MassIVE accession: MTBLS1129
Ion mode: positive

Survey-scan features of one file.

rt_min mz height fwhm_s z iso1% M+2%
7.59 687.389 4.8e3 2 1 40 40
7.59 429.156 3.6e3 4 - - -
7.59 358.167 3.3e3 3 - - -
7.59 428.169 2.9e3 2 - - -
7.59 207.136 2.4e3 3 - - -
7.59 386.256 2.3e3 3 - - -
7.60 395.204 2.2e3 3 - - -
7.60 538.341 4.9e3 33 - - -
7.60 491.124 2.3e3 4 - - -
7.62 731.367 6.1e3 3 1 44 -
7.62 420.331 3.1e3 3 - - -
7.62 448.362 7.5e3 3 - - -
7.62 171.139 4.9e3 3 - - -
7.62 510.450 3.7e3 3 1 40 -
7.63 313.273 4.5e3 3 1 19 -
7.63 215.092 4.8e3 200 - - -
7.63 236.073 3.0e3 3 - - -
7.63 284.295 2.3e3 5 - - -
7.64 484.471 3.7e3 3 1 31 -
7.64 414.272 2.1e3 6 - - -
7.65 633.517 4.5e3 4 1 44 -
7.65 111.091 3.3e3 4 - - -
7.66 655.499 3.0e3 5 1 41 -
7.66 410.470 2.5e3 4 - - -
7.66 604.436 2.4e3 25 - - -
7.66 751.410 2.4e3 2 - - -
7.66 331.262 1.3e4 2 1 18 -
7.66 125.085 8.9e3 36 - - -
7.66 369.210 2.5e3 3 - - -
7.66 575.502 2.4e3 56 - - -
7.66 174.128 2.3e3 3 - - -
7.66 243.883 2.3e3 24 - - -
7.67 605.550 3.3e3 49 - - -
7.68 274.273 2.2e3 59 - - -
7.68 200.972 2.2e3 73 - - -
7.68 507.494 2.3e3 19 - - -
7.69 603.533 6.1e3 61 1 42 -
7.69 601.517 2.3e3 63 - - -
7.69 319.194 1.3e4 3 1 18 -
7.69 245.227 1.2e4 3 - - -
7.69 387.182 6.9e3 4 1 20 -
7.69 281.247 4.8e3 3 - - -
7.69 383.278 4.8e3 43 - - -
7.69 344.239 4.6e3 3 1 28 -
7.69 360.221 3.8e3 3 - - -
7.69 627.534 3.7e3 65 1 44 -
7.69 828.551 3.3e3 5 1 47 -
7.69 625.518 2.2e3 65 - - -
7.70 506.490 6.7e3 14 - - -
7.70 325.212 5.7e3 2 - - -
7.70 354.284 5.3e3 31 - - -
7.70 218.151 3.3e3 63 - - -
7.70 828.540 3.0e3 3 1 52 -
7.70 341.161 2.7e3 3 - - -
7.70 794.568 2.5e3 4 - - -
7.70 376.318 2.4e3 4 - - -
7.70 639.390 2.3e3 2 - - -
7.70 124.958 2.2e3 8 - - -
7.70 577.518 4.3e3 54 - - -
7.70 578.518 2.8e3 5 - - -
7.70 507.501 2.5e3 3 - - -
7.70 271.154 2.4e3 5 - - -
7.70 343.787 2.3e3 26 - - -
7.71 705.585 1.1e4 49 - - -
7.71 362.243 3.5e3 2 - - -
7.71 772.589 2.9e3 18 - - -
7.71 588.533 2.7e3 23 - - -
7.72 142.984 5.4e3 5 - - -
7.72 400.304 4.2e3 87 - - -
7.72 553.312 2.1e3 33 - - -
7.72 182.962 6.5e3 71 - - -
7.72 547.488 5.9e3 12 - - -
7.72 717.590 2.6e3 35 - - -
7.73 643.581 2.1e3 25 - - -
7.73 399.259 3.3e3 32 - - -
7.73 243.887 2.2e3 2 - - -
7.74 716.538 3.0e3 3 - - -
7.74 414.270 2.5e3 7 - - -
7.74 722.512 2.1e3 5 - - -
7.74 415.233 4.0e3 3 - - -
7.74 230.141 2.5e3 8 - - -
7.75 353.265 2.3e3 3 - - -
7.75 578.521 2.3e3 10 - - -
7.76 243.883 2.2e3 15 - - -
7.76 672.525 4.1e3 3 1 34 -
7.76 745.557 2.3e3 20 - - -
7.77 887.480 5.2e3 2 1 53 -
7.77 828.550 2.5e3 3 - - -
7.78 604.536 2.5e3 3 - - -
7.78 628.500 5.0e3 3 1 33 -
7.79 471.332 4.2e3 14 - - -
7.79 885.470 2.3e3 2 - - -
7.80 283.223 1.2e4 3 - - -
7.80 210.127 4.6e3 3 - - -
7.80 236.073 3.8e3 6 - - -
7.80 365.135 2.2e3 38 - - -
7.81 584.470 5.3e3 3 1 32 -
7.81 559.130 4.9e3 3 1 43 28
7.81 552.404 2.4e3 3 - - -
7.81 354.286 5.2e3 5 - - -
7.82 489.361 8.5e3 58 - - -
7.82 642.580 4.4e3 33 - - -
7.82 271.151 2.4e3 4 - - -
7.82 124.962 2.2e3 6 - - -
7.83 540.447 5.6e3 3 1 34 -
7.83 265.253 5.4e3 3 1 27 -
7.83 709.491 4.9e3 84 - - -
7.83 604.444 3.0e3 6 - - -
7.83 339.287 1.1e4 3 1 21 -
7.83 379.283 7.3e3 3 1 20 -
7.83 357.298 6.2e3 3 - - -
7.83 337.104 4.5e3 47 - - -
7.83 362.237 4.0e3 49 - - -
7.83 441.250 3.5e3 3 - - -
7.83 138.979 2.1e3 44 - - -
7.84 100.956 7.4e3 97 1 11 -
7.84 229.139 6.0e3 28 - - -
7.84 165.989 1.2e4 89 - - -
7.84 167.986 4.7e3 80 - - -
7.84 501.372 2.6e3 3 - - -
7.85 578.417 3.6e3 65 - - -
7.85 124.958 2.1e3 12 - - -
7.85 496.419 4.2e3 3 1 29 -
7.85 363.178 4.0e3 3 - - -
7.85 258.130 3.2e3 29 - - -
7.85 239.149 2.1e3 1 - - -
7.86 307.264 4.0e3 3 - - -
7.87 573.439 7.6e3 3 1 35 -
7.87 248.059 4.5e3 4 - - -
7.87 457.349 4.0e3 3 1 36 -
7.87 471.327 3.9e3 3 - - -
7.87 104.106 2.8e3 28 - - -
7.87 794.572 2.6e3 8 - - -
7.87 452.394 2.2e3 3 - - -
7.87 91.505 1.5e4 82 - - -
7.87 248.062 4.1e3 3 - - -
7.88 371.100 3.6e3 3 - - -
7.88 575.107 3.2e3 2 1 38 35
7.88 534.390 2.8e3 56 - - -
7.88 99.513 1.3e4 31 - - -
7.88 560.128 9.0e3 3 - - -
7.88 539.347 4.7e3 3 - - -
7.88 355.069 2.8e3 3 - - -
7.89 100.510 5.5e3 30 - - -
7.89 473.263 4.7e3 10 1 23 -
7.89 438.502 3.2e3 3 1 36 -
7.89 91.008 3.2e3 24 - - -
7.89 391.338 2.1e3 2 - - -
7.89 229.142 6.3e3 2 - - -
7.89 69.994 3.6e3 89 - - -
7.89 369.297 3.4e3 3 - - -
7.89 282.277 2.8e3 7 - - -
7.90 383.205 3.9e3 2 - - -
7.90 835.662 3.0e3 18 - - -
7.90 236.070 4.2e3 12 - - -
7.90 433.269 3.7e3 14 1 32 -
7.90 271.158 2.2e3 6 - - -
7.91 145.954 5.3e3 29 - - -
7.91 218.148 3.0e3 3 - - -
7.92 230.141 2.7e3 4 - - -
7.92 648.465 2.2e3 17 - - -
7.93 399.255 2.2e3 8 - - -
7.93 92.006 2.5e3 15 - - -
7.94 143.959 1.2e4 29 - - -
7.94 147.930 2.7e3 17 - - -
7.95 217.104 9.9e3 89 - - -
7.95 92.503 2.8e3 24 - - -
7.95 597.340 2.4e3 54 - - -
7.95 561.409 2.3e3 3 - - -
7.95 472.362 1.1e4 23 1 30 -
7.95 604.441 3.3e3 6 - - -
7.96 437.193 5.9e3 51 - - -
7.96 767.538 2.1e3 4 - - -
7.97 772.587 3.4e3 11 - - -
7.98 186.981 9.4e3 32 - - -
7.98 835.669 2.9e3 3 - - -
7.98 836.612 2.9e3 21 - - -
7.99 111.020 6.2e3 29 - - -
7.99 220.023 3.8e3 35 - - -
7.99 757.548 3.0e3 20 - - -
8.01 280.099 8.5e3 3 - - -
8.01 310.311 7.8e3 1 - - -
8.01 316.932 5.2e3 1 - - -
8.01 382.317 3.6e3 12 - - -
8.01 132.054 3.5e3 2 - - -
8.01 100.111 2.9e3 61 - - -
8.01 605.549 3.0e3 21 - - -
8.01 622.441 3.0e3 61 - - -
8.01 112.017 2.7e3 26 - - -
8.01 623.532 2.7e3 4 1 42 -
8.01 764.522 2.4e3 17 - - -
8.02 229.142 7.2e3 5 - - -
8.02 744.555 7.1e3 39 1 29 -
8.02 718.541 3.5e3 34 1 46 -
8.02 333.279 3.3e3 3 - - -
8.02 230.138 2.8e3 4 - - -
8.02 731.603 2.8e3 50 - - -
8.02 377.242 2.7e3 2 - - -
8.02 752.554 1.1e4 43 1 38 -
8.02 284.910 4.5e3 46 - - -
8.02 236.070 4.4e3 3 - - -
8.02 813.683 4.0e3 51 1 47 -
8.02 389.197 3.8e3 3 - - -
8.02 866.527 3.4e3 19 - - -
8.02 706.591 3.4e3 53 - - -
8.02 147.928 2.9e3 3 - - -
8.03 768.553 5.3e3 24 - - -
8.03 772.581 3.4e3 4 - - -
8.03 561.417 3.0e3 26 1 42 -
8.03 243.883 2.1e3 6 - - -
8.03 422.301 1.1e4 6 - - -
8.03 406.534 4.2e3 2 - - -
8.03 360.323 3.9e3 6 - - -
8.03 836.609 2.9e3 3 - - -
8.03 218.151 2.9e3 2 - - -
8.03 697.263 2.6e3 3 - - -
8.03 283.175 2.1e3 2 - - -
8.04 742.535 2.8e3 36 - - -
8.04 321.313 2.5e3 7 - - -
8.04 282.277 2.4e3 2 - - -
8.04 384.310 4.0e3 30 - - -
8.04 667.560 2.9e3 3 - - -
8.05 733.439 2.2e3 2 - - -
8.06 604.539 2.2e3 8 - - -
8.06 648.468 2.1e3 5 - - -
8.07 560.414 5.3e3 54 - - -
8.08 280.095 4.4e3 46 - - -
8.09 867.539 6.9e3 35 1 44 -
8.09 734.568 1.2e4 52 1 31 -
8.09 789.621 9.4e3 51 - - -
8.09 768.567 6.8e3 15 - - -
8.09 798.538 5.8e3 35 - - -
8.09 746.600 4.5e3 53 - - -
8.09 732.554 3.9e3 54 - - -
8.09 677.552 3.3e3 8 - - -
8.09 473.263 2.8e3 6 - - -
8.09 893.554 2.5e3 25 - - -
8.10 301.075 5.9e3 70 - - -
8.10 774.539 5.9e3 33 - - -
8.10 741.531 4.4e3 33 - - -
8.10 740.525 4.0e3 39 - - -
8.10 666.475 3.6e3 47 - - -
8.10 670.421 3.0e3 34 - - -
8.10 282.277 2.4e3 8 - - -
8.10 865.525 8.7e3 32 1 43 -
8.10 766.540 7.1e3 36 1 37 -
8.10 794.570 5.6e3 24 - - -
8.10 236.073 5.1e3 4 - - -
8.10 824.546 3.0e3 25 - - -
8.10 917.558 2.6e3 14 1 48 -
8.11 466.534 9.4e3 3 1 34 -
8.11 796.522 8.6e3 35 1 38 -
8.11 835.663 4.1e3 19 - - -
8.11 750.539 2.2e3 42 - - -
8.11 785.585 1.0e4 46 - - -
8.11 415.214 2.6e3 16 - - -
8.12 772.587 4.0e3 20 - - -
8.12 414.271 3.4e3 39 - - -
8.12 729.587 2.5e3 43 - - -
8.12 230.138 2.5e3 3 - - -
8.12 258.136 2.5e3 8 - - -
8.13 184.072 7.2e3 53 - - -
8.13 218.151 3.3e3 25 - - -
8.13 171.149 2.5e3 43 - - -
8.13 895.573 2.2e3 21 - - -
8.14 271.154 2.5e3 6 - - -
8.14 752.540 7.8e3 14 - - -
8.14 354.283 6.9e3 26 - - -
8.14 236.070 5.1e3 5 - - -
8.15 494.316 9.9e3 70 - - -
8.15 450.290 8.4e3 90 1 19 -
8.15 754.540 5.1e3 26 1 32 -
8.15 802.524 4.1e3 14 1 38 -
8.15 866.529 3.3e3 14 - - -
8.15 388.269 2.4e3 3 - - -
8.15 769.573 2.3e3 8 - - -
8.15 721.476 2.3e3 26 - - -
8.15 270.279 2.2e3 8 - - -
8.15 380.208 1.1e4 3 1 20 39
8.15 848.543 9.5e3 11 1 40 78
8.15 778.537 7.8e3 15 1 36 -
8.15 339.182 6.5e3 3 1 20 37
8.15 794.577 5.9e3 3 1 39 -
8.15 265.253 5.5e3 3 - - -
8.15 828.549 4.7e3 26 1 40 -
8.15 830.564 4.0e3 20 1 29 -
8.15 836.613 3.5e3 18 1 43 -
8.15 769.557 2.4e3 3 - - -
8.15 553.312 2.4e3 47 - - -
8.15 900.566 2.2e3 11 1 49 -
8.15 878.583 2.2e3 10 1 54 -
8.16 713.443 4.1e3 48 - - -
8.16 767.549 2.6e3 6 - - -
8.16 167.991 2.5e3 21 - - -
8.17 598.486 2.4e3 4 - - -
8.17 599.504 2.2e3 71 - - -
8.17 158.153 2.9e3 63 - - -
8.18 509.289 2.2e3 18 - - -
8.18 218.148 2.8e3 4 - - -
8.18 554.460 2.4e3 4 1 38 -
8.19 554.467 2.4e3 3 1 38 -
8.20 718.578 2.7e3 3 1 41 -
8.20 697.264 2.4e3 3 - - -
8.20 480.549 2.8e3 3 1 34 -
8.20 239.145 2.1e3 5 - - -
8.21 917.556 2.3e3 16 - - -
8.21 824.538 2.2e3 2 - - -
8.21 421.233 3.0e3 101 - - -
8.21 779.533 2.3e3 5 - - -
8.21 849.549 2.2e3 16 - - -
8.22 701.558 1.3e4 8 1 46 -
8.22 399.251 3.5e3 16 - - -
8.22 681.576 5.6e3 3 1 46 -
8.23 887.480 2.5e3 2 1 44 -
8.23 741.527 2.5e3 8 - - -
8.24 489.274 1.2e4 2 1 23 10
8.24 496.375 1.0e4 2 1 25 -
8.24 199.036 5.2e3 3 - - -
8.24 280.095 4.6e3 7 - - -
8.24 230.141 3.3e3 12 - - -
8.24 497.376 2.8e3 3 - - -
8.24 550.420 2.6e3 4 - - -
8.24 327.199 2.5e3 34 - - -
8.24 383.204 1.0e4 28 - - -
8.24 359.241 6.6e3 108 - - -
8.25 651.565 6.5e3 3 1 40 -
8.25 460.269 4.0e3 71 - - -
8.25 195.156 2.2e3 111 - - -
8.26 354.281 6.5e3 3 1 30 -
8.26 677.581 2.3e3 3 1 41 -
8.26 728.561 2.3e3 3 - - -
8.26 271.154 2.5e3 3 - - -
8.27 516.388 6.5e3 29 - - -
8.27 230.138 3.0e3 2 - - -
8.27 534.389 2.6e3 15 1 57 -
8.27 730.529 2.3e3 21 - - -
8.28 719.630 8.7e3 4 1 50 16
8.28 384.311 4.0e3 26 - - -
8.28 239.149 2.5e3 4 - - -
8.29 235.043 2.5e3 20 - - -
8.29 283.172 2.2e3 3 - - -
8.29 242.282 2.1e3 2 - - -
8.29 243.941 2.6e3 9 - - -
8.30 357.137 8.0e3 84 - - -
8.30 489.361 7.8e3 24 - - -
8.30 429.343 2.8e3 2 1 31 -
8.31 336.326 4.3e3 4 1 20 -
8.31 768.551 3.2e3 5 - - -
8.31 242.285 2.4e3 4 - - -
8.33 428.335 1.1e4 25 - - -
8.33 805.553 1.0e4 29 - - -
8.33 239.149 2.6e3 14 - - -
8.34 229.139 8.7e3 20 - - -
8.34 283.172 2.2e3 5 - - -
8.35 220.023 4.9e3 6 1 16 -
8.35 242.282 2.3e3 9 - - -
8.35 271.154 2.5e3 3 - - -
8.37 568.567 3.1e3 5 1 36 -
8.37 640.584 2.7e3 3 - - -
8.37 220.026 5.0e3 3 - - -
8.37 245.099 2.8e3 23 - - -
8.38 354.284 6.3e3 32 - - -
8.38 312.092 4.6e3 5 - - -
8.39 610.577 4.7e3 3 1 35 -
8.39 768.569 3.3e3 3 - - -
8.39 341.305 2.3e3 4 - - -
8.39 866.537 2.1e3 2 - - -
8.40 633.148 7.6e3 3 1 50 39
8.40 355.068 2.1e3 3 - - -
8.40 371.102 2.1e3 3 - - -
8.40 236.073 5.6e3 20 1 15 -
8.40 272.156 2.4e3 6 - - -
8.42 508.581 3.6e3 5 1 32 -
8.42 280.095 4.6e3 24 - - -
8.42 230.141 3.5e3 4 - - -
8.42 864.645 2.1e3 3 - - -
8.44 757.547 2.7e3 2 - - -
8.44 820.615 4.9e3 4 1 45 -
8.44 190.107 3.5e3 52 - - -
8.44 768.552 2.4e3 6 - - -
8.46 776.586 9.0e3 3 1 35 -
8.46 271.154 2.4e3 5 - - -
8.46 327.199 2.1e3 19 - - -
8.47 737.515 6.8e3 4 1 50 11
8.47 406.265 6.8e3 26 - - -
8.48 226.952 2.7e3 47 - - -
8.48 242.285 2.2e3 10 - - -
8.48 231.132 2.3e3 16 - - -
8.49 693.491 1.1e4 4 1 35 -
8.49 190.111 3.1e3 2 - - -
8.49 204.124 2.7e3 65 - - -
8.49 100.112 2.6e3 30 - - -
8.49 752.520 2.4e3 1 - - -
8.49 292.113 2.4e3 27 - - -
8.51 209.202 1.5e4 3 - - -
8.51 284.295 1.4e4 1 - - -
8.51 332.333 1.0e4 1 - - -
8.51 366.376 5.8e3 1 - - -
8.51 132.054 3.9e3 1 - - -
8.51 316.931 3.8e3 3 - - -
